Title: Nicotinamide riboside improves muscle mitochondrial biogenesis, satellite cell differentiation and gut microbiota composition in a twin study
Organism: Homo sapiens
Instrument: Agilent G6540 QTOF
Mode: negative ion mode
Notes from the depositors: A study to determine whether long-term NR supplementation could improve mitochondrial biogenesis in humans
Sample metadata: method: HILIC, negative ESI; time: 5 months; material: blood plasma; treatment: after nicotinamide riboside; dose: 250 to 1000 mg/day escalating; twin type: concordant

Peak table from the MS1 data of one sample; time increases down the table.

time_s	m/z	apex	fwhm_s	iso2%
302	404.998	9.1e2	9	-
302	312.991	8.7e2	21	-
302	751.003	8.4e2	29	-
302	497.003	8.3e2	6	-
302	398.991	8.2e2	7	-
302	597.002	8.2e2	7	-
302	380.991	8.1e2	5	-
302	386.993	1.1e3	9	-
302	555.002	1.0e3	14	-
302	336.993	9.9e2	26	-
302	300.993	9.6e2	28	-
302	470.998	9.0e2	34	-
302	587.001	8.4e2	9	-
302	537.005	8.2e2	6	-
303	452.925	1.1e3	6	-
303	366.998	8.0e2	4	-
304	354.998	1.0e3	6	-
304	505.001	1.0e3	9	-
304	662.995	8.5e2	16	-
304	488.993	8.4e2	4	-
304	186.104	8.4e2	40	-
305	344.981	1.2e3	9	-
305	324.992	1.2e3	20	-
305	500.995	1.1e3	18	-
305	580.990	9.9e2	9	-
305	619.003	9.8e2	32	-
305	572.995	1.0e3	50	-
306	407.000	9.3e2	4	-
306	350.989	9.1e2	4	-
306	450.989	9.0e2	4	-
306	322.992	8.3e2	8	-
307	492.996	8.9e2	11	-
307	634.989	8.8e2	6	-
307	316.990	8.7e2	10	-
307	474.992	8.7e2	11	-
307	769.005	8.4e2	12	-
309	406.995	9.4e2	7	-
309	348.994	8.0e2	15	-
309	554.993	1.2e3	9	-
309	640.996	9.2e2	46	-
